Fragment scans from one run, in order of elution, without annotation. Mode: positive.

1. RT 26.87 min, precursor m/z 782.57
{746.1407, 999},{764.3051, 987},{740.1088, 651},{746.6829, 637},{719.9358, 635},{738.4973, 607},{765.2131, 596},{434.2022, 581},{352.9796, 556},{645.3814, 544},{399.4579, 519},{620.2472, 477},{366.2560, 474},{723.4100, 472},{595.2308, 456},{494.3425, 448},{698.4744, 442},{465.9471, 413},{304.0465, 410},{735.8608, 403},{344.1700, 399},{384.3507, 392}.

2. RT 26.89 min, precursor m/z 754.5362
{695.3859, 999},{571.4282, 240},{718.8799, 57},{736.4852, 48},{694.8250, 33},{735.7540, 30},{708.3182, 28},{693.0021, 24},{579.1799, 24},{621.9337, 23},{492.1802, 22},{389.0304, 22},{478.5664, 22},{626.4205, 21},{549.5668, 20},{680.2072, 19},{459.2752, 18},{745.6189, 18},{482.2578, 18},{712.1482, 17},{521.0556, 17},{481.0654, 17}.

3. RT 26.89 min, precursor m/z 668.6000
{541.2874, 999},{650.3102, 937},{540.2719, 886},{651.4827, 805},{632.3159, 535},{625.3829, 380},{493.2824, 255},{551.7144, 247},{637.4778, 234},{281.1731, 230},{610.7855, 228},{623.0725, 190},{626.3356, 179},{495.3333, 161},{547.9976, 160},{614.0015, 158},{640.2597, 157},{588.2062, 144},{622.2436, 141},{468.2817, 133},{389.1603, 129},{539.5604, 129}.

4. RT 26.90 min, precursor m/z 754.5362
{696.3577, 999},{695.1501, 232},{572.4812, 169},{737.3246, 131},{571.5416, 88},{687.7578, 84},{627.2888, 81},{321.2678, 71},{709.6233, 62},{695.7834, 62},{579.0640, 60},{449.1380, 60},{694.1599, 59},{380.3201, 58},{475.1679, 58},{421.4888, 55},{738.2269, 51},{468.2165, 48},{719.5369, 45},{433.1891, 44},{385.2015, 42},{631.2362, 40}.

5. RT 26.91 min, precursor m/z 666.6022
{539.3911, 999},{630.3538, 758},{648.3095, 624},{649.0361, 462},{622.4396, 454},{631.1132, 375},{607.1456, 346},{587.3131, 288},{602.4021, 257},{443.3571, 256},{649.6982, 248},{480.3491, 242},{608.1669, 241},{334.3390, 235},{385.0918, 219},{503.3112, 217},{623.1236, 192},{647.8093, 187},{597.9760, 187},{524.4451, 180},{609.2922, 178},{628.3139, 175}.

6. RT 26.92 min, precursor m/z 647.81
{629.2771, 999},{611.3462, 648},{604.4808, 569},{357.1317, 319},{366.8527, 302},{587.1793, 278},{386.3665, 265},{603.8817, 254},{615.5049, 249},{429.0026, 221},{519.0384, 208},{576.5760, 201},{406.0232, 199},{438.4404, 194},{518.0569, 193},{408.2698, 190},{630.4470, 190},{341.1576, 190},{418.2003, 187},{297.8904, 185},{602.5583, 184},{530.6111, 175}.

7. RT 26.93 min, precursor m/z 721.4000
{703.3004, 999},{685.0936, 608},{639.2985, 505},{675.2784, 364},{677.5074, 338},{661.8630, 326},{575.3760, 292},{389.2485, 226},{661.0756, 222},{379.3946, 215},{457.6956, 195},{489.1252, 186},{361.1121, 179},{593.4425, 174},{683.4871, 171},{684.4928, 168},{657.6892, 166},{659.2131, 162},{545.8174, 161},{676.9753, 160},{443.2055, 157},{562.2287, 156}.

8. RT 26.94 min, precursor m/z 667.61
{649.2006, 999},{650.1882, 949},{539.4597, 917},{631.9639, 388},{630.8173, 356},{387.1688, 345},{453.7578, 332},{505.0865, 331},{271.0303, 326},{371.3313, 316},{413.0486, 279},{650.7990, 253},{599.0779, 236},{433.2339, 235},{607.2852, 232},{631.3407, 231},{396.1296, 230},{324.9845, 222},{620.7516, 222},{506.0645, 219},{609.2668, 211},{503.3178, 208}.

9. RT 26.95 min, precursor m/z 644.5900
{626.3298, 999},{627.0891, 646},{600.1313, 505},{601.0342, 498},{587.2796, 484},{615.7592, 331},{312.2122, 277},{608.8764, 276},{370.2079, 243},{597.9740, 237},{459.3009, 214},{293.8267, 197},{608.3174, 196},{517.2786, 175},{586.6183, 174},{616.4161, 170},{541.1320, 149},{355.1701, 148},{545.0869, 145},{343.2697, 137},{483.2784, 136},{235.1694, 132}.

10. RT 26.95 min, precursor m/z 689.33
{671.1561, 999},{645.3554, 336},{561.3125, 328},{671.9051, 318},{647.3214, 262},{355.3383, 214},{652.7993, 195},{325.1705, 187},{644.4902, 185},{383.2162, 168},{358.2512, 147},{670.3186, 146},{347.0294, 145},{577.0389, 141},{452.0729, 135},{357.2060, 134},{587.4115, 123},{569.4108, 121},{594.3063, 115},{627.3518, 111},{531.7484, 107},{362.1961, 106}.

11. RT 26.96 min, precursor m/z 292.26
{219.1122, 999},{274.1258, 438},{275.1068, 191},{246.1350, 72},{247.2239, 59},{264.2828, 58},{233.0435, 58},{250.1695, 50},{256.2384, 50},{232.1012, 47},{236.1020, 42},{248.0763, 39},{220.1417, 39},{178.0926, 34},{276.3479, 34},{265.1536, 33},{218.2661, 28},{263.2650, 28},{249.1657, 27},{260.2608, 25},{189.9927, 22},{208.9961, 22}.

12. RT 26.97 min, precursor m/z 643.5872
{625.5681, 999},{624.9830, 541},{598.1472, 508},{626.2856, 447},{412.8724, 414},{599.2865, 406},{607.1282, 396},{597.2633, 356},{481.3165, 335},{615.2680, 328},{575.3731, 327},{583.1163, 319},{388.0579, 300},{497.1716, 298},{368.2802, 286},{415.3730, 278},{357.3662, 274},{391.2579, 253},{341.0789, 250},{559.8475, 227},{325.1868, 214},{546.2516, 211}.

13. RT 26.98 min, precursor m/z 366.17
{348.1318, 999},{347.1262, 459},{349.1473, 263},{320.1721, 243},{322.1868, 191},{321.2050, 153},{305.1273, 151},{330.2362, 147},{338.1165, 142},{204.0031, 137},{307.1624, 117},{295.1336, 100},{278.0494, 98},{232.2013, 96},{319.2677, 95},{308.1119, 88},{294.1041, 86},{324.0766, 85},{352.3188, 82},{323.3540, 80},{284.2884, 74},{253.2782, 73}.

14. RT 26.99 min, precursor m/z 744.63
{726.2584, 999},{603.4202, 878},{709.5144, 510},{329.0875, 417},{491.4738, 359},{735.3473, 353},{493.1860, 315},{422.1060, 296},{717.3234, 285},{727.2568, 275},{698.2359, 264},{656.4094, 256},{407.2140, 254},{312.1964, 219},{647.4805, 208},{707.3220, 207},{699.3351, 198},{628.5303, 168},{707.9493, 165},{648.4058, 164},{305.2164, 162},{687.4778, 160}.

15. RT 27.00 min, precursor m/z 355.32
{314.2328, 999},{313.1617, 947},{337.1366, 284},{332.0497, 262},{331.0308, 260},{338.1241, 171},{295.2082, 149},{312.2366, 121},{296.1280, 115},{327.0780, 114},{311.1788, 104},{309.1473, 75},{310.0385, 68},{328.3704, 68},{297.0605, 65},{281.0086, 50},{282.0909, 45},{319.0944, 41},{323.1809, 38},{283.0440, 36},{182.0581, 35},{128.9355, 28}.

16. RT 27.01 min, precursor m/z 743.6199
{725.4090, 999},{707.2227, 229},{615.3113, 214},{507.2062, 174},{389.0677, 165},{355.2675, 157},{686.0585, 147},{671.3046, 143},{699.4074, 142},{700.2006, 139},{681.2985, 132},{616.1464, 130},{683.4952, 128},{727.8788, 117},{682.9734, 114},{726.3679, 113},{569.5087, 109},{489.2539, 106},{400.4072, 101},{335.1237, 99},{621.1992, 93},{596.3418, 93}.

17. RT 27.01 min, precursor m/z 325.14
{307.1157, 999},{142.9025, 785},{268.1065, 643},{269.0939, 566},{308.1393, 229},{297.1448, 224},{281.1468, 139},{280.1012, 122},{282.9772, 103},{289.1082, 94},{251.0582, 93},{279.2340, 80},{256.1223, 80},{263.0848, 77},{223.0690, 71},{282.1346, 71},{261.0659, 63},{266.1371, 60},{267.0634, 56},{252.1116, 45},{296.1414, 43},{222.1844, 43}.

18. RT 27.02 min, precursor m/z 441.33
{423.1479, 999},{424.2980, 529},{325.1124, 409},{397.1443, 379},{398.0934, 224},{381.9108, 201},{413.2631, 169},{383.0230, 128},{381.1634, 113},{326.1767, 111},{334.1314, 109},{367.3493, 102},{374.0502, 99},{296.0763, 96},{351.0547, 93},{200.1932, 93},{373.2699, 90},{425.9479, 86},{395.1045, 85},{353.1019, 84},{414.1930, 82},{217.9990, 80}.

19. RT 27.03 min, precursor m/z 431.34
{413.1808, 999},{414.1186, 185},{387.2088, 139},{373.0222, 86},{386.2052, 67},{394.9571, 57},{388.0846, 54},{372.1800, 41},{404.2653, 39},{369.2376, 38},{314.8762, 34},{249.0131, 32},{351.2405, 31},{349.1766, 31},{306.3303, 28},{303.0715, 28},{403.2863, 27},{136.9686, 25},{318.2693, 25},{267.1560, 25},{345.1616, 23},{371.3692, 22}.

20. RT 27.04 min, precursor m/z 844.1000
{715.0917, 999},{716.2962, 808},{352.9055, 707},{616.4262, 667},{756.3229, 624},{826.4865, 580},{825.7037, 563},{622.3740, 561},{488.9135, 549},{457.1812, 548},{469.2608, 523},{555.1450, 498},{812.1006, 496},{296.2406, 491},{807.7133, 479},{547.4297, 471},{472.2177, 461},{522.9476, 459},{548.9962, 458},{462.0210, 445},{772.9955, 444},{771.4117, 438}.

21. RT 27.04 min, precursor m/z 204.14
{186.0046, 999},{125.9602, 447},{167.8736, 241},{176.1101, 139},{186.9939, 136},{162.0797, 126},{163.0359, 122},{189.0717, 110},{138.0395, 81},{148.1384, 76},{144.1001, 54},{161.0718, 49},{133.9263, 47},{174.1694, 38},{145.0472, 30},{122.0289, 26},{160.0380, 20},{146.0787, 19},{108.0762, 16},{163.9929, 15},{158.9937, 14},{150.0710, 13}.

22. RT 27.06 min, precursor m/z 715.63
{697.1924, 999},{698.3169, 990},{635.1915, 862},{679.3679, 689},{655.4067, 669},{678.8545, 530},{671.5417, 505},{657.2659, 455},{611.2690, 455},{658.2843, 421},{587.5725, 419},{349.0686, 316},{595.4695, 304},{629.4107, 295},{554.9623, 294},{680.2897, 288},{557.2829, 281},{421.0093, 251},{398.4739, 249},{626.7527, 248},{364.2583, 234},{369.2986, 226}.

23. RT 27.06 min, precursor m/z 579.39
{560.8430, 999},{561.3786, 584},{543.3293, 525},{535.3080, 419},{435.2549, 378},{562.4384, 364},{551.2112, 360},{521.1832, 330},{379.2446, 320},{480.1911, 309},{533.0006, 308},{505.2774, 253},{534.0058, 251},{453.4805, 237},{517.5226, 234},{544.1293, 229},{434.2635, 226},{438.2265, 224},{407.3477, 221},{518.4401, 216},{535.9789, 194},{497.4934, 193}.

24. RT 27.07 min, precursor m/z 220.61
{202.1516, 999},{203.0698, 991},{204.1562, 441},{179.0171, 237},{177.0699, 233},{176.0909, 208},{178.0213, 207},{205.0947, 179},{192.1761, 164},{193.0238, 164},{160.9668, 154},{174.9842, 144},{191.0552, 122},{162.0495, 112},{164.0120, 109},{174.1820, 82},{160.1007, 78},{164.9629, 72},{136.0643, 70},{147.0135, 68},{123.0585, 62},{137.0754, 58}.

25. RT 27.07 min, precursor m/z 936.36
{917.9039, 999},{862.1919, 841},{672.1133, 775},{498.9113, 660},{506.0938, 645},{847.5920, 640},{820.0709, 614},{486.5585, 564},{746.6786, 553},{877.3220, 550},{602.9855, 537},{487.1710, 502},{806.5074, 470},{677.6151, 449},{491.2240, 446},{593.5668, 446},{865.0373, 424},{630.2844, 401},{876.4027, 398},{803.3945, 363},{645.9810, 350},{457.8653, 346}.

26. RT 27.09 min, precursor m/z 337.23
{319.1340, 999},{320.0692, 363},{295.2761, 220},{309.0232, 202},{291.2369, 189},{293.1089, 138},{292.1761, 136},{279.0034, 135},{294.2978, 128},{277.1028, 121},{278.1809, 111},{318.1122, 108},{310.2895, 98},{305.1508, 80},{322.2079, 79},{251.1349, 75},{321.3501, 69},{263.2744, 65},{301.1692, 65},{281.2024, 63},{275.2393, 63},{296.2240, 53}.

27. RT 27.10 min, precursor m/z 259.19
{241.0538, 999},{242.0399, 194},{231.0977, 136},{214.1459, 100},{216.0170, 77},{217.1463, 75},{200.0110, 74},{240.2385, 67},{244.0225, 63},{215.0875, 58},{229.2401, 52},{188.2253, 50},{199.1042, 49},{213.0860, 48},{203.1480, 44},{218.2190, 43},{230.0438, 43},{227.1256, 38},{243.0185, 37},{162.0071, 30},{186.0887, 27},{202.1208, 26}.

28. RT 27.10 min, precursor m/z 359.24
{341.1255, 999},{342.2086, 605},{331.1397, 309},{340.4059, 252},{315.2081, 218},{316.1226, 170},{317.2470, 163},{299.1918, 161},{314.1848, 156},{313.1277, 146},{286.2382, 142},{300.1805, 137},{327.0740, 100},{270.2483, 100},{272.1783, 99},{332.0558, 99},{301.0976, 94},{246.0974, 91},{298.1595, 75},{259.0949, 72},{256.2255, 66},{187.0097, 66}.

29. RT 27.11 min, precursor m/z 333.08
{315.1377, 999},{314.1546, 376},{288.1660, 219},{289.2322, 206},{287.1333, 189},{305.0994, 156},{273.1577, 118},{271.0996, 102},{290.2290, 91},{274.2367, 90},{272.2399, 80},{316.2841, 69},{297.1424, 68},{275.3227, 55},{304.2037, 54},{269.1286, 53},{231.0852, 51}.

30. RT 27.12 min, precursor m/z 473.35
{431.2943, 999},{413.2955, 933},{455.1428, 413},{456.2287, 248},{429.2142, 187},{430.2263, 123},{357.1745, 120},{415.3082, 114},{430.7642, 103},{454.2150, 83},{437.2493, 81},{345.1987, 60},{414.0602, 58},{427.1834, 54},{346.3185, 49},{428.2210, 47},{446.2837, 45},{445.3011, 43},{411.3738, 37},{405.0755, 36},{457.1159, 34},{399.9836, 34}.

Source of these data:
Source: Spheciospongia vesparium
Acquired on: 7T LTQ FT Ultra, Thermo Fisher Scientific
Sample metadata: treatment: exhalent seawater; method: reverse phase LC, positive ESI, FT-ICR; setting: near-shore hard bottom reef; material: seawater dissolved organic matter extract
Dataset: MetaboLights MTBLS281 - GNPS Sponge exhalent seawater contains a unique chemical profile of dissolved organic matter
